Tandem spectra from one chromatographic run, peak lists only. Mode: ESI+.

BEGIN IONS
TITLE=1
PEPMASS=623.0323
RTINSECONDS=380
125.9636 4
269.9217 4
289.9292 6
290.9134 4
323.1876 14
331.9426 10
351.9502 7
353.9471 4
393.9631 20
413.9693 11
415.9658 13
455.9810 14
457.9792 4
475.9887 18
477.9848 32
478.9851 4
540.0039 83
541.0059 9
558.0141 26
623.0310 100
END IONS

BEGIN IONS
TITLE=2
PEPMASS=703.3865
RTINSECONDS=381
147.0540 12
323.1872 30
329.1257 15
329.1959 36
337.1682 15
339.1440 11
339.1829 25
340.1883 12
353.1620 21
354.1659 15
355.1449 12
355.1792 39
356.1812 18
357.1583 14
357.1946 16
369.1565 29
369.1975 25
371.1740 41
373.1542 11
373.1860 17
383.2131 20
385.1830 17
387.1678 35
388.1804 20
389.1856 16
700.3451 11
700.3892 26
701.3999 100
END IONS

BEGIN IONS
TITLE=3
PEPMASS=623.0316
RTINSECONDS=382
269.9220 3
289.9303 5
323.1872 12
331.9436 9
351.9505 7
353.9447 4
393.9636 19
395.9576 4
413.9697 12
415.9649 12
455.9826 16
457.9792 5
475.9883 17
477.9844 29
478.9822 4
540.0031 79
541.0067 10
558.0161 25
623.0322 100
END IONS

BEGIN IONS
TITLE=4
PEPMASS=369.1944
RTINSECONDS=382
84.9249 3
109.0346 4
119.0584 3
124.0231 4
124.0554 3
131.0621 4
138.9806 3
148.0011 2
159.0938 3
173.1169 3
179.0491 2
211.0534 2
223.0455 3
235.0451 2
243.9277 4
261.1019 3
313.1270 4
324.3142 3
327.1785 3
369.1939 100
END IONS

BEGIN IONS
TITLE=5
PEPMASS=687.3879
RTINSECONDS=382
323.1885 11
327.1471 24
329.1375 11
337.1651 17
338.1741 17
339.1811 39
340.1888 13
341.1613 11
341.2004 12
343.1807 16
353.1652 36
353.1995 13
354.1662 19
355.1453 17
355.1784 63
356.1817 13
357.1959 18
369.1558 46
369.1953 95
370.1654 36
371.1717 75
372.1805 39
373.1891 36
383.2112 22
385.1587 33
386.1671 13
387.1719 21
685.3951 100
END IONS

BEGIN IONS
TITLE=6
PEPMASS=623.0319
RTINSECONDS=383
269.9226 4
289.9290 5
291.9243 4
323.1871 11
331.9429 10
351.9496 7
353.9453 4
393.9637 16
413.9707 13
415.9663 10
455.9824 17
457.9786 5
475.9893 18
477.9857 30
478.9829 4
540.0040 75
541.0065 9
558.0157 25
623.0317 100
END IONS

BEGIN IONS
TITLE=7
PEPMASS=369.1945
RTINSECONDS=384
93.0357 3
119.0568 3
137.0692 3
144.9931 3
151.0504 3
161.0733 4
181.0797 3
187.0885 4
206.9038 3
241.0233 3
247.9147 3
269.1721 3
275.0445 3
304.1158 3
311.9283 3
324.3156 3
369.1947 100
END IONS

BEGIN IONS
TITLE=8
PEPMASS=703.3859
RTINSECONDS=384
302.1331 10
323.1848 31
327.1872 11
339.1830 40
340.1873 13
341.1921 13
353.1623 23
354.1665 16
354.2081 16
355.1770 51
356.1832 17
357.1931 22
369.1585 41
370.1646 20
371.1733 42
372.1787 13
373.1864 18
383.2077 11
385.1590 18
385.1880 29
386.1664 16
387.1693 26
387.2018 19
388.1746 11
388.2095 13
389.1870 21
700.3938 22
701.3973 100
END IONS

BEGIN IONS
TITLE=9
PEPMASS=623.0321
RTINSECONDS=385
289.9298 4
323.1869 13
331.9430 7
351.9498 6
353.9468 4
393.9631 17
413.9706 12
415.9652 11
455.9820 14
457.9764 4
475.9887 17
477.9850 30
540.0045 83
541.0074 9
558.0149 26
623.0312 100
END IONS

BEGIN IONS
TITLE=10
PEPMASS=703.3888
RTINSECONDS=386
202.0730 12
302.1347 16
323.1845 20
339.1466 12
339.1802 40
340.1902 62
341.1973 25
353.1640 39
354.1718 15
355.1762 43
357.2001 12
369.1587 22
369.1997 17
370.1963 11
371.1753 58
372.1791 11
373.1899 35
383.2149 28
384.2172 15
385.1552 20
385.1869 14
386.1608 20
387.1714 41
387.2021 25
389.1849 15
685.3794 12
701.3974 100
703.3980 76
END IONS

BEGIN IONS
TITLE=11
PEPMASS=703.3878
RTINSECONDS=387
301.1260 11
302.1346 17
323.1856 16
325.1326 20
329.1240 11
329.1568 12
339.1450 12
339.1811 27
340.1905 17
345.1896 13
353.1625 76
354.1679 24
354.2082 13
355.1778 87
357.1954 19
369.1583 43
369.1935 21
371.1741 60
373.1886 27
383.2083 17
384.2226 11
385.1551 19
385.1931 22
386.1921 14
387.1715 30
389.1874 15
700.3854 12
701.3976 100
END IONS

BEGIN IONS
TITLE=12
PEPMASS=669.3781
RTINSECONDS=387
133.0739 4
161.0691 4
175.0859 4
202.0368 5
257.0620 4
297.1328 5
301.2020 6
307.1926 4
311.1486 21
338.1756 12
339.1469 25
339.1804 11
340.1538 8
353.1645 25
353.1949 18
354.1704 23
355.1393 4
355.1794 54
356.1843 14
357.1589 4
357.1936 5
367.2145 4
369.1951 10
371.1777 4
622.0285 6
653.3765 5
667.3719 8
669.3772 100
END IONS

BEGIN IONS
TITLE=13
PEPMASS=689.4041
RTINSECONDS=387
177.0658 7
323.1891 10
329.1625 7
338.1717 7
339.1823 13
341.1986 12
353.1624 8
354.1756 6
355.1779 43
356.1808 9
357.1529 8
357.1900 12
359.1744 6
369.1588 13
369.1912 12
370.1648 14
370.1962 10
371.1756 26
372.1809 10
373.1910 16
383.2086 12
384.2105 7
387.1719 12
657.3885 7
671.3831 8
686.4077 13
687.3923 61
689.4025 100
END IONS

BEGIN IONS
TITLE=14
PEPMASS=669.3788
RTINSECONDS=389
149.0712 5
161.0705 4
163.0497 8
307.1880 7
311.1489 13
315.1847 7
323.1834 6
325.2037 6
337.1628 5
338.1771 9
339.1496 14
339.1821 14
340.1595 9
353.1635 18
353.1982 100
354.1693 27
354.1996 19
355.1779 44
356.1832 15
357.1948 11
359.1697 4
367.2163 14
369.1998 7
371.1756 7
666.3687 5
666.4064 4
667.3644 9
669.3756 46
END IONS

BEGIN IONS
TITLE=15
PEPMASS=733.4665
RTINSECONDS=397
339.1844 4
355.1734 5
357.1975 3
369.1946 3
370.1636 3
370.1976 3
371.1452 4
373.1895 5
374.1903 3
385.1882 4
387.2011 4
403.1980 2
405.1826 2
415.2018 4
416.2103 3
417.1812 4
419.1924 3
421.2166 2
685.4143 3
687.3909 15
688.3856 5
689.4025 4
701.4160 5
702.4103 5
705.3926 2
730.4039 3
731.4183 15
733.4624 100
END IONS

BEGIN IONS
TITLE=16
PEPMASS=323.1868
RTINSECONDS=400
79.0206 7
107.0548 10
114.9755 6
121.0730 9
128.0342 8
129.0388 10
133.0742 6
139.0276 5
142.0493 11
144.0632 6
147.0570 8
147.0911 6
152.0468 6
154.0457 6
157.0744 6
159.0110 9
160.1010 7
161.0693 6
161.1081 8
180.0789 11
185.1126 9
188.0756 6
189.0844 13
198.0890 6
223.0447 5
229.0339 6
321.1873 5
323.1870 100
END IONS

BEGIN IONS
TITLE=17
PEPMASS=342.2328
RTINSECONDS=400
93.0374 24
105.0398 26
107.0551 29
109.0352 28
119.0567 24
121.0728 23
131.0584 29
133.0745 22
135.0537 26
145.0758 35
149.0704 100
157.0775 24
159.0565 48
159.0929 30
161.0726 47
171.0942 20
173.0736 20
175.0898 51
183.0942 22
187.1261 29
201.1077 22
209.1134 18
215.1241 26
227.1248 18
265.1789 22
283.1924 53
300.2203 50
342.2323 53
END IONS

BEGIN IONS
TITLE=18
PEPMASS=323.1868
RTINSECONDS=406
95.0541 10
105.0382 19
107.0532 12
119.0573 13
131.0575 17
133.0374 13
133.0754 13
135.0893 14
140.9960 23
146.0426 9
149.0703 21
157.0733 11
158.0810 14
159.0100 10
159.0913 12
161.0722 23
163.0414 10
163.0864 9
170.0603 15
179.0677 22
188.0747 24
189.0769 12
197.0764 13
199.1269 9
261.0971 10
271.0910 12
289.0946 10
323.1883 100
END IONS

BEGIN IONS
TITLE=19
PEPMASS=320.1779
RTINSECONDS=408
93.0377 14
95.0175 13
105.0399 27
107.0558 24
109.0349 22
119.0567 21
121.0723 26
123.0510 15
133.0743 23
135.0536 29
135.0900 18
143.0607 17
145.0749 34
147.0551 15
149.0708 58
151.0877 14
157.0771 18
159.0941 14
161.0722 36
161.1087 13
163.0882 43
170.0637 22
175.0896 32
179.0690 41
188.0747 100
197.0812 17
301.2025 29
320.1774 21
END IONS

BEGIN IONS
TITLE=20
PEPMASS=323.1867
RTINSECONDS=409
81.0354 10
93.0364 10
105.0395 17
106.0436 10
109.0338 16
117.0385 8
119.0572 12
121.0722 7
122.9840 9
128.9944 13
133.0733 18
140.9978 9
143.0589 12
144.0660 8
145.0756 9
147.0540 18
149.0704 10
157.0767 9
159.0086 11
159.0926 13
161.0738 12
173.0749 8
175.0892 12
188.0755 18
190.0735 9
255.0894 8
307.1091 7
323.1866 100
END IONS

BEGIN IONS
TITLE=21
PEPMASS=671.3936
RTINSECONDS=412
173.0328 11
257.0993 6
262.9070 5
271.1140 6
309.1692 5
310.1758 5
323.1839 9
325.1654 13
326.1740 5
327.1818 16
337.1699 7
339.1809 42
340.1888 9
341.1953 8
343.1826 6
353.1608 20
353.1966 6
354.1725 14
355.1779 100
356.1829 27
357.1926 26
369.1612 7
371.1711 15
373.1902 5
627.4142 5
655.4008 4
669.3759 45
671.3934 75
END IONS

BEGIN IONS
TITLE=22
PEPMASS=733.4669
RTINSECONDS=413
247.0792 2
249.0948 2
339.1432 2
339.1853 3
353.1595 2
355.1773 3
356.1950 2
371.1332 2
371.1735 5
373.1944 2
385.1785 1
387.1923 1
399.2061 4
401.1963 1
405.1828 1
415.1532 2
417.1847 2
419.2000 2
687.3771 2
688.3495 2
701.3861 3
701.4405 5
702.4012 3
702.4372 3
703.4423 3
730.4131 2
731.4171 15
733.4661 100
END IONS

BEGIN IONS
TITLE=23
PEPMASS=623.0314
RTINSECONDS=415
289.9292 5
290.9142 4
323.1870 5
329.9451 3
331.9437 8
351.9503 7
353.9469 4
393.9624 18
413.9707 12
415.9658 10
455.9836 16
457.9780 5
475.9886 17
477.9853 32
478.9830 4
540.0039 83
541.0053 10
558.0143 29
559.0178 4
623.0316 100
END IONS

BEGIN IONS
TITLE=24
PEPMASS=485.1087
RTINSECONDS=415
172.9271 3
302.0463 2
353.1958 2
391.1819 4
405.1728 2
483.2640 3
485.1083 100
END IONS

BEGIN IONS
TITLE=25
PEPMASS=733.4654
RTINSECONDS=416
159.0566 1
273.1335 1
313.1284 1
353.1596 2
355.1794 3
357.1900 1
373.1876 2
383.1742 1
385.1988 1
400.2116 1
401.1500 1
401.1765 1
402.2017 1
403.2064 2
415.2023 1
416.2141 1
421.2202 1
671.3945 1
687.3858 2
688.3918 1
689.4009 1
699.3893 1
701.4386 5
702.4430 3
703.4211 1
730.4053 1
731.4335 5
733.4681 100
END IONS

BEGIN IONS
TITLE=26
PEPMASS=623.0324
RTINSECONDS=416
289.9318 6
290.9133 3
291.9257 4
331.9436 10
351.9507 5
353.9456 4
393.9636 17
395.9594 4
413.9726 12
415.9661 11
455.9831 14
457.9808 5
475.9887 18
477.9855 27
540.0040 80
541.0079 8
558.0150 24
623.0325 100
END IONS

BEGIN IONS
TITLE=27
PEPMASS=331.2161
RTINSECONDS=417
91.0216 25
93.0377 40
105.0403 78
107.0548 56
119.0572 72
121.0730 32
131.0588 50
133.0739 100
135.0545 32
143.0594 31
145.0759 68
147.0557 27
147.0909 40
149.0706 31
157.0767 64
159.0925 53
161.0723 97
161.1088 38
163.0515 41
169.0780 41
171.0938 55
173.0750 23
173.1101 57
175.0899 51
183.0950 33
185.1113 44
197.1124 34
253.1783 25
END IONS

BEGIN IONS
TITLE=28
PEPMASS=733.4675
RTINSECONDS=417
315.1379 4
339.1794 5
341.1610 4
343.1766 5
353.1905 4
355.1794 8
357.2013 6
368.1810 4
369.1944 6
371.1703 8
385.1549 6
387.1739 6
399.2129 4
401.1856 9
401.2266 5
403.2024 4
415.1713 5
415.2033 3
417.1748 5
419.1983 5
673.4149 6
687.3823 4
689.4108 4
701.4051 4
703.3995 5
717.4406 5
731.4099 19
733.4661 100
END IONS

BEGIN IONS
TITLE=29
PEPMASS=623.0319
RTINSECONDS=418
269.9237 4
289.9302 5
331.9439 8
351.9501 6
353.9452 4
393.9626 16
395.9603 4
413.9701 10
415.9663 11
455.9826 15
475.9900 17
477.9856 30
540.0040 78
541.0056 11
558.0151 27
623.0324 100
END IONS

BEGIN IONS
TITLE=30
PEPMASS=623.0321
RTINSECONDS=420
289.9302 5
331.9427 7
351.9500 5
393.9625 14
395.9563 4
413.9694 10
415.9660 10
455.9822 12
457.9771 5
475.9893 15
477.9851 29
540.0036 77
541.0063 9
558.0153 22
623.0314 100
END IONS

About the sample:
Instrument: maXis
Study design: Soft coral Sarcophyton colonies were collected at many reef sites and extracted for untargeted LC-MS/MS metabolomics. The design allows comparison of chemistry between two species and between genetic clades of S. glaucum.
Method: C18 reverse phase, ESI positive, maXis
Extract: dichloromethane-methanol (1:1)
Run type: standard
Study: Sarcophyton coral samples from Palau
Accession: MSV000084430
